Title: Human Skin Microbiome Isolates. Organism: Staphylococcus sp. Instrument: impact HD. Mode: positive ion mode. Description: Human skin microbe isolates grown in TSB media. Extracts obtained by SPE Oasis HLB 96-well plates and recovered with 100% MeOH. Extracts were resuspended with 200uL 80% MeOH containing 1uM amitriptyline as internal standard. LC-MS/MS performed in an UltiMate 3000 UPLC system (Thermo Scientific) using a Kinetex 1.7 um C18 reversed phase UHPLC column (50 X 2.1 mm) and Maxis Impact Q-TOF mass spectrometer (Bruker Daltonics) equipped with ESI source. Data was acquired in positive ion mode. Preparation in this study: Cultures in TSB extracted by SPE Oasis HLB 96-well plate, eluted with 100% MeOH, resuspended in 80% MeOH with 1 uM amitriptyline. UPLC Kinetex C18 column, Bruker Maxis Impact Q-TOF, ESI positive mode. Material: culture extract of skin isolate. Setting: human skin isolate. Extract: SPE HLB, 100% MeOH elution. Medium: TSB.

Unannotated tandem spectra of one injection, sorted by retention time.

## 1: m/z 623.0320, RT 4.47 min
331.9443 14
393.9644 23
413.9701 16
415.9661 14
455.9836 19
475.9897 23
477.9849 37
540.0038 100
558.0146 34
623.0315 100

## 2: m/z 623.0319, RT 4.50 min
331.9445 11
393.9636 22
413.9703 13
415.9666 12
455.9831 17
475.9898 22
477.9860 39
540.0040 97
558.0142 30
623.0323 100

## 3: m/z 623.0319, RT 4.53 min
331.9440 12
393.9624 21
413.9701 16
415.9665 14
455.9829 20
475.9899 21
477.9851 36
540.0040 94
558.0153 31
623.0314 100

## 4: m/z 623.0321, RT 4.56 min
331.9442 12
393.9635 19
413.9701 14
415.9664 13
455.9824 16
475.9909 21
477.9858 34
540.0046 91
558.0147 32
623.0321 100

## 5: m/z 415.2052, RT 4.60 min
70.0327 5
107.0575 15
110.0449 5
119.0591 100
120.0613 10
135.0574 12
148.9880 6
167.0022 7
208.0529 4
339.1294 5

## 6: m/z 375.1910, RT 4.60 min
179.0317 6
211.0609 17
302.1223 6
319.1263 10
343.1647 47
344.1663 13
358.1874 87
359.1911 23
360.1878 6
375.1912 100

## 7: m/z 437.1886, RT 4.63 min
70.0333 5
84.0483 5
110.0434 12
120.0555 6
217.1147 5
397.1738 100
398.1732 17
399.1771 5
415.1862 18
437.1865 56

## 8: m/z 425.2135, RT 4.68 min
130.9765 32
148.9883 15
167.0402 7
185.0504 18
213.0473 19
248.1030 8
266.1151 100
267.1182 24
280.1310 21
281.1338 8

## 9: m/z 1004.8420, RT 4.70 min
212.0851 17
247.0870 6
327.1203 18
344.1475 100
345.1497 15
378.0870 5
525.1668 7
624.2283 5
644.2652 5
856.4203 5

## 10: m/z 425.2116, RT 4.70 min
100.9629 14
130.9760 100
148.9891 81
167.0013 39
185.0540 19
213.0516 16
266.1142 18
280.1293 23
393.9579 14
413.9666 14

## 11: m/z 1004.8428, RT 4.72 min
212.0847 15
247.0894 5
326.1332 5
327.1193 19
344.1476 100
345.1521 15
378.0878 4
525.1652 7
624.2367 5
644.2686 5

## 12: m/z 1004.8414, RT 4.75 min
212.0870 11
247.0883 10
327.1211 24
344.1474 100
345.1508 18
378.0919 9
412.7877 5
525.1619 6
530.2135 5
644.2626 12

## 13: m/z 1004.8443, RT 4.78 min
120.0585 6
184.0873 9
212.0856 9
247.0903 8
327.1205 23
344.1473 100
345.1494 27
360.0808 5
525.1584 8
644.2671 8

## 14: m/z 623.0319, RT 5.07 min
331.9446 12
393.9637 22
413.9701 15
415.9670 11
455.9843 21
475.9897 23
477.9858 37
540.0048 98
558.0156 31
623.0322 100

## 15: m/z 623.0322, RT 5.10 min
393.9639 24
413.9707 17
415.9669 15
455.9831 21
475.9900 24
477.9854 43
540.0043 100
541.0069 12
558.0145 34
623.0321 96

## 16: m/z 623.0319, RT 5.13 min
331.9445 13
393.9645 28
413.9705 17
415.9671 14
455.9829 22
475.9898 24
477.9864 38
540.0045 100
558.0146 36
623.0318 98

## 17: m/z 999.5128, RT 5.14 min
212.0852 11
247.0896 10
327.1166 8
344.1466 100
345.1489 13
362.0971 4
509.1689 7
530.2137 3
608.2334 7
644.2650 11

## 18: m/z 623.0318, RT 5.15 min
331.9443 15
393.9629 25
413.9717 16
415.9667 14
455.9832 20
475.9899 24
477.9847 38
540.0046 100
558.0152 35
623.0315 91

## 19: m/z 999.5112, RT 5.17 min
212.0842 16
213.0330 4
213.0894 5
247.0910 9
327.1225 18
344.1468 100
345.1508 22
509.1709 5
608.2322 7
644.2654 7

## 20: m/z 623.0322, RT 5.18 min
331.9446 13
393.9641 25
413.9715 15
415.9668 14
455.9831 22
475.9895 23
477.9849 40
540.0042 100
558.0148 35
623.0322 99

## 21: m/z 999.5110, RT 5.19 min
212.0855 13
247.0878 7
327.1191 13
344.1470 100
345.1519 20
509.1665 10
530.2192 3
608.2409 6
644.2621 5
743.3271 5

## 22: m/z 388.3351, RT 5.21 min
70.0304 5
84.0489 5
88.0453 4
114.0639 11
132.0771 82
133.0802 4
150.0891 6
283.2509 100
284.2545 15
388.3355 19

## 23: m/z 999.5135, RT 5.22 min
212.0871 20
310.0889 9
327.1203 13
344.1468 100
345.1469 12
346.1481 6
362.0906 6
530.2106 6
644.2665 9
743.3434 5

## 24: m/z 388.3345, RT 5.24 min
84.0500 3
114.0676 5
132.0766 58
133.0782 4
148.9934 5
150.0911 6
225.0286 3
283.2514 100
284.2560 22
388.3324 16

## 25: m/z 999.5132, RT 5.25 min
212.0842 17
247.0885 4
327.1185 16
344.0824 5
344.1476 100
345.1491 12
509.1639 5
530.2159 4

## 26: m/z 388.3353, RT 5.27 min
88.0450 11
114.0654 4
132.0765 73
283.2509 100
284.2551 17
388.3370 25

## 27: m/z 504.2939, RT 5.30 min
102.0637 10
283.2507 100
284.2531 17
380.3065 7
385.1609 6
504.2923 27

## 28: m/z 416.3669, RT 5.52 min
119.0572 2
283.2504 37
284.2524 6
297.2671 100
298.2721 26
299.2749 5
416.3678 9

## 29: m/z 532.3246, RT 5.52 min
102.0622 12
111.0886 3
311.2834 100
312.2876 29
408.3386 8
532.3244 26

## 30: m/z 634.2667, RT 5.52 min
142.9138 8
204.0135 18
311.2837 100
312.2869 21
313.2907 3
368.3435 17
369.3447 4
510.2803 32
511.2831 11
634.2659 31

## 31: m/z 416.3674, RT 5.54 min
283.2509 45
284.2545 11
297.2677 100
298.2707 23
299.2720 2
416.3691 8

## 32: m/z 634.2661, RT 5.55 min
142.9170 5
204.0132 10
311.2837 100
312.2875 20
368.3466 12
369.3445 6
510.2798 48
511.2842 7
634.2686 36

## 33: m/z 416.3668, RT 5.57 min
95.0563 4
119.0596 3
283.2516 90
284.2556 18
297.2674 100
298.2700 23
299.2749 6
416.3667 17

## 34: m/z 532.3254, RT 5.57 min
102.0612 7
127.0614 4
229.1437 4
311.2835 100
312.2867 29
408.3359 8
532.3254 18

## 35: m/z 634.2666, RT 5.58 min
142.9150 6
204.0132 15
205.0144 3
311.2831 100
312.2882 30
368.3452 15
369.3477 5
510.2835 43
511.2830 14
634.2665 29

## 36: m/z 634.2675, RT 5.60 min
204.0140 18
311.2842 100
312.2887 28
368.3464 15
510.2793 45
511.2871 7
634.2666 35

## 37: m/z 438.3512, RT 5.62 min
132.0781 43
229.1400 4
395.1555 14
438.3503 100

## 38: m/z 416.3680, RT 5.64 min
88.0451 6
114.0636 10
132.0768 83
133.0799 7
150.0902 9
283.2511 4
311.2835 100
312.2863 26
313.2901 2
416.3669 25

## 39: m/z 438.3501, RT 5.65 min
114.0640 2
132.0766 54
133.0811 4
395.1566 3
438.3497 100

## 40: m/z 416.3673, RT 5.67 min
88.0446 3
114.0647 8
132.0765 72
133.0811 8
150.0896 4
297.2679 2
311.2838 100
312.2876 24
313.2900 4
416.3661 29

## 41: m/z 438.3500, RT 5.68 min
88.0460 4
114.0656 5
132.0766 54
395.1563 8
438.3483 100

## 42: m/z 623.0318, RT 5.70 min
331.9436 11
393.9629 22
413.9705 13
415.9669 14
455.9825 18
475.9896 21
477.9850 35
540.0042 95
558.0149 32
623.0319 100

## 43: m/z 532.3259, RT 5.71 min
102.0629 10
307.0974 3
311.2841 100
312.2868 23
313.2919 3
408.3395 9
409.3448 2
532.3281 27

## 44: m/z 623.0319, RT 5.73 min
393.9637 21
413.9707 13
415.9661 12
455.9818 17
475.9900 22
477.9855 40
540.0037 99
541.0051 10
558.0146 31
623.0318 100

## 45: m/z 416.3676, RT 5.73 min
85.0707 2
88.0442 3
114.0643 10
132.0767 84
133.0815 9
150.0904 6
311.2837 100
312.2870 34
313.2895 2
416.3664 28

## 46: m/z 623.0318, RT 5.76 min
331.9441 11
393.9639 20
413.9709 11
415.9668 13
455.9825 14
475.9900 16
477.9849 36
540.0036 87
558.0147 33
623.0324 100

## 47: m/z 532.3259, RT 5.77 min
311.2859 100
312.2834 29
532.3286 28

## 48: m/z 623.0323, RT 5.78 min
331.9443 9
393.9638 19
413.9710 12
415.9679 13
455.9822 18
475.9906 21
477.9855 35
540.0038 98
558.0151 30
623.0322 100

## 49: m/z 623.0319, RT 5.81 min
331.9449 12
393.9630 21
413.9717 15
415.9660 12
455.9832 20
475.9893 21
477.9861 41
540.0043 98
558.0153 33
623.0317 100

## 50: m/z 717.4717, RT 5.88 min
95.0550 5
194.9839 100
196.9904 4
523.4688 19
524.4757 14
545.4498 5
717.4682 17

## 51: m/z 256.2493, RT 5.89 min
88.0452 11
102.0627 9
116.0783 4
125.0701 3
130.0965 5
130.9734 2
148.9891 2
200.1825 3
256.2490 100

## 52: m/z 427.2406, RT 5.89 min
167.0840 3
171.0436 3
188.9939 3
297.2657 3
301.1319 3
311.2835 100
312.2867 17
315.1107 5
427.2409 12

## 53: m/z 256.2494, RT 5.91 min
74.0272 1
88.0453 11
102.0624 8
116.0794 7
130.0951 2
130.9804 1
144.1144 2
172.1486 2
200.1812 2
256.2491 100

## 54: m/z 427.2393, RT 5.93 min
146.0946 7
188.9964 4
301.1271 4
311.2836 100
312.2862 16
315.1069 6
316.1064 3
427.2409 16

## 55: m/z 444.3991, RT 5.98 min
311.2836 100
312.2867 26
313.2909 4
325.2984 10
326.3030 3
444.4016 14

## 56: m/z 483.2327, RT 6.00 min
142.9151 61
160.9288 3
481.2584 3
483.2328 100

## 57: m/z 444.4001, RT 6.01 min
311.2840 100
312.2864 31
313.2909 3
325.2997 10
326.3013 3
444.4000 15

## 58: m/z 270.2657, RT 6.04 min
88.0456 7
97.0373 4
100.0466 4
102.0623 12
116.0804 5
158.1319 5
270.2660 100

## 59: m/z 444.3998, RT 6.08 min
311.2848 100
312.2877 23
313.2899 2
325.2981 5
444.4005 10

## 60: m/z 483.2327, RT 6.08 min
142.9150 70
160.9275 12
283.2511 5
311.2811 5
329.2307 7
483.2320 100

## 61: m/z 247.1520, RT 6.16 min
83.0285 9
107.0316 9
120.0555 5
124.0610 100
125.0638 10
148.0627 14
165.0922 6

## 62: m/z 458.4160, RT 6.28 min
325.3000 4
339.3164 100
340.3177 33
341.3197 4
458.4100 10

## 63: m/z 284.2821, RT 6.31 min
83.0539 2
88.0450 7
93.0426 2
100.0472 2
102.0619 11
107.0570 2
214.1942 1
282.2083 3
284.2828 100

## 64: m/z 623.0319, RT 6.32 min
331.9444 12
393.9639 24
413.9704 15
415.9663 15
455.9827 18
475.9893 21
477.9850 36
540.0038 100
558.0146 31
623.0317 98

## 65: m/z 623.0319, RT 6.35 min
331.9450 11
393.9640 25
413.9706 14
415.9651 13
455.9824 18
475.9897 22
477.9857 40
540.0041 100
558.0143 31
623.0317 96

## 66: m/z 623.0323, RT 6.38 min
331.9448 14
393.9640 24
413.9710 16
415.9654 13
455.9824 20
475.9902 25
477.9857 38
540.0041 100
558.0148 31
623.0320 91

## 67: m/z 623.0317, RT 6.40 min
331.9433 11
393.9626 23
413.9704 14
415.9660 14
455.9825 22
475.9898 24
477.9860 39
540.0035 100
558.0146 35
623.0316 98

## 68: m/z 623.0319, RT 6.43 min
331.9443 14
393.9643 24
413.9703 16
415.9677 16
455.9836 21
475.9896 24
477.9855 40
540.0040 100
558.0150 34
623.0324 97

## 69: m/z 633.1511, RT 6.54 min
223.0465 4
225.0293 3
284.9968 3
286.9919 3
299.0491 3
301.0460 4
355.0632 5
356.0687 4
357.0578 9
633.1508 100

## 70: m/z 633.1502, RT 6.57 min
223.0485 5
225.0477 3
284.9938 4
286.9974 4
301.0489 3
355.0654 4
356.0623 5
357.0606 8
358.0585 3
633.1494 100

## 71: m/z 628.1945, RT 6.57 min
223.0471 38
225.0273 25
281.0377 14
284.9962 33
299.0497 40
355.0608 100
356.0625 29
357.0594 17
359.0220 25
371.0918 14

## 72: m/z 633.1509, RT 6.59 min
223.0467 3
225.0253 3
284.9973 4
299.0487 4
300.0499 4
355.0612 5
356.0634 6
357.0592 10
361.0197 4
633.1508 100

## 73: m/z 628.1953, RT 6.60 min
223.0464 45
224.0479 13
225.0270 27
284.9967 43
299.0507 40
300.0496 13
355.0619 100
356.0624 37
357.0595 21
359.0229 29

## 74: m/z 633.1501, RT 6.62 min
223.0471 12
285.9975 6
299.0518 7
301.0473 7
329.2367 6
355.0596 10
356.0625 6
357.0533 9
360.0201 8
633.1501 100

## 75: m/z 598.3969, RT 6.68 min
299.2459 5
312.3132 7
340.3514 7
595.2827 6
596.5974 16
598.3953 100

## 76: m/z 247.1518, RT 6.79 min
83.0277 3
107.0330 5
124.0608 100
125.0645 6
148.0632 27
165.0924 12
189.0946 3

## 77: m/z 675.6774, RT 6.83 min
142.0992 8
151.1239 7
303.2943 21
304.2964 7
321.3047 28
322.3076 8
338.3326 100
339.3333 28
537.4861 42
538.4868 15

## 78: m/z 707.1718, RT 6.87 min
194.9847 22
225.0385 5
299.2451 7
355.0602 8
357.0591 8
361.0169 7
537.4836 8
607.3906 7
704.4542 5
707.1696 100

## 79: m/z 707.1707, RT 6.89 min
194.9836 12
223.0463 7
301.0510 4
355.0614 6
356.0613 5
357.0588 10
361.0201 5
537.4871 6
607.3937 5
707.1703 100

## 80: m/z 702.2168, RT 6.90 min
194.9841 55
223.0460 51
284.9970 32
299.0504 58
355.0619 100
356.0612 46
357.0589 25
359.0205 54
371.0922 27
429.0842 25

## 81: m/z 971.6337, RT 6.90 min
283.0065 3
299.2453 4
300.2521 3
367.3125 2
609.5368 2
645.3514 6
646.3380 3
729.3908 3
971.6323 100

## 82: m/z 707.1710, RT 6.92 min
194.9843 10
223.0456 5
299.0515 7
355.0624 5
356.0625 7
357.0603 9
359.0216 4
495.2646 4
537.4883 4
707.1699 100

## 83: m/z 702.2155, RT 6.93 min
194.9840 74
223.0466 48
284.9962 28
299.0491 57
355.0617 100
356.0633 44
359.0190 54
371.0915 26
429.0816 25
509.4531 22

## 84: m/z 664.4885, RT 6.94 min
283.2518 26
311.2841 31
359.0210 26
439.2018 28
495.2627 100
496.2660 33
523.4702 57
524.4728 31
551.3282 54
607.3899 31

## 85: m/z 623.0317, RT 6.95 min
331.9442 13
393.9640 24
413.9714 14
415.9669 15
455.9831 19
475.9901 24
477.9845 38
540.0043 100
558.0156 31
623.0319 97

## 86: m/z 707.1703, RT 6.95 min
194.9828 19
299.0515 6
356.0627 8
357.0589 8
495.2626 10
537.4852 8
551.3237 14
607.3843 10
663.4538 8
707.1709 100

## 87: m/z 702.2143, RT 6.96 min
194.9837 100
223.0463 12
284.9981 10
299.0509 18
355.0597 35
356.0599 12
359.0194 18
429.0834 9
509.4531 19
510.4551 7

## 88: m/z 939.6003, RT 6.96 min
277.0890 2
528.3230 1
661.4040 1
937.5783 4
939.6022 100

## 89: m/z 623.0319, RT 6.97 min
331.9436 12
393.9629 22
413.9703 15
415.9655 12
455.9820 20
475.9901 22
477.9853 39
540.0040 100
558.0157 32
623.0316 96

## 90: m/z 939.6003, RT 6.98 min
219.1571 1
528.3008 1
682.6322 1
937.5888 5
939.6000 100

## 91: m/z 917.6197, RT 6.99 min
259.1546 41
415.1685 95
416.1744 21
471.2332 100
472.2393 27
527.2963 88
528.3050 28
563.2292 22
581.2349 28
637.3045 22

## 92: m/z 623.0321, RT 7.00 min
331.9438 12
393.9634 23
413.9708 13
415.9659 14
455.9836 20
475.9892 22
477.9853 43
540.0039 100
558.0153 33
623.0318 98

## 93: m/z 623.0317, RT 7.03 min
393.9635 22
413.9709 17
415.9658 13
455.9834 20
475.9901 22
477.9859 39
540.0044 98
541.0068 11
558.0143 32
623.0316 100

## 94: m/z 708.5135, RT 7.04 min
194.9849 23
495.2622 81
496.2660 23
537.4843 23
551.3256 100
552.3311 52
607.3944 77
608.3925 38
663.4542 60
664.4567 37

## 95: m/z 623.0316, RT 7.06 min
331.9442 11
393.9641 21
413.9702 12
415.9648 12
455.9829 19
475.9896 20
477.9846 36
540.0034 96
558.0153 30
623.0309 100

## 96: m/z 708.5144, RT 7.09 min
194.9833 23
439.2000 21
495.2637 71
496.2712 25
551.3251 100
552.3304 40
607.3897 87
608.3914 40
663.4536 54
664.4620 30

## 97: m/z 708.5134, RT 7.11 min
194.9819 20
495.2627 82
496.2667 21
537.4886 22
551.3257 100
552.3279 36
607.3911 91
608.3911 41
663.4546 71
664.4580 35

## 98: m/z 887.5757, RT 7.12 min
194.9871 1
571.3038 1
645.3439 4
718.4894 1
725.4364 1
885.5489 1
887.5748 100

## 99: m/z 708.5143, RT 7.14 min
439.1983 20
495.2627 96
496.2629 28
537.4821 12
551.3245 100
552.3315 28
607.3896 91
608.3935 36
663.4542 48
664.4559 39

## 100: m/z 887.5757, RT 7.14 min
194.9839 3
300.2536 1
523.4742 2
617.3055 1
645.3486 3
646.3344 1
725.4354 2
887.5752 100

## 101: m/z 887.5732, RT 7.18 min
189.1461 2
194.9836 8
299.2448 3
645.3452 4
725.4472 2
887.5759 100

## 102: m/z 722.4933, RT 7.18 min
495.2629 14
496.2625 3
551.3270 14
552.3301 4
607.3909 13
608.3917 5
663.4558 7
664.4573 4
685.4375 100
686.4411 37

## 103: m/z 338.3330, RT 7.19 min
88.0443 39
95.0565 45
97.0353 20
102.0629 20
111.0498 20
121.0732 24
135.0912 19
256.2473 100
257.2602 20
338.3293 24

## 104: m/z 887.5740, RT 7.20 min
194.9843 5
230.1232 2
645.3495 6
685.4302 3
686.4363 3
718.4622 2
725.4348 3
739.4240 2
887.5757 100

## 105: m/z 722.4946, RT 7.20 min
495.2635 11
496.2657 3
551.3264 16
552.3271 6
607.3909 12
608.3957 6
663.4544 8
664.4545 4
685.4370 100
686.4417 32

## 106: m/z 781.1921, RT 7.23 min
124.0607 20
223.0469 9
299.0507 11
355.0593 15
356.0623 17
357.0597 20
361.0173 11
551.3212 13
607.3873 12
781.1901 100

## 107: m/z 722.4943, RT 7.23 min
495.2617 14
496.2674 4
551.3263 15
552.3281 5
607.3907 12
608.3943 5
663.4544 10
664.4608 5
685.4370 100
686.4417 31

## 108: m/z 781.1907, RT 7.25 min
124.0612 11
299.0489 14
300.0512 7
355.0609 17
356.0624 14
357.0571 18
359.0193 8
361.0158 7
551.3306 7
781.1898 100

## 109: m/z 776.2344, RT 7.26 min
223.0471 36
281.0375 14
284.9990 21
299.0504 55
355.0610 100
356.0619 31
357.0578 18
359.0192 37
371.0928 31
429.0833 20

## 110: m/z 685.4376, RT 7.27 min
685.4373 100

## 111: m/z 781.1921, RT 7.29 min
124.0602 15
299.0522 9
301.0476 9
355.0594 14
356.0617 13
357.0583 14
359.0198 9
551.3320 8
607.3915 9
781.1907 100

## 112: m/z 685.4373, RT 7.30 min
685.4371 100

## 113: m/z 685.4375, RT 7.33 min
685.4366 100

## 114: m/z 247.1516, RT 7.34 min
83.0293 2
107.0319 11
124.0606 100
125.0666 4
148.0628 18
149.0655 3
165.0931 5
189.0926 2

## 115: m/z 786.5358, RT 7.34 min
124.0611 100
125.0588 12
495.2617 27
496.2689 15
551.3276 35
552.3293 16
607.3892 44
608.3900 17
663.4556 27
664.4601 21

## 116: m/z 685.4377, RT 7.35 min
685.4376 100

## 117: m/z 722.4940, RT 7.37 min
495.2623 16
496.2679 5
551.3254 18
552.3299 7
607.3918 16
608.3940 7
663.4533 9
664.4575 5
685.4371 100
686.4415 31

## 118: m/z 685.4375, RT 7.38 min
685.4374 100
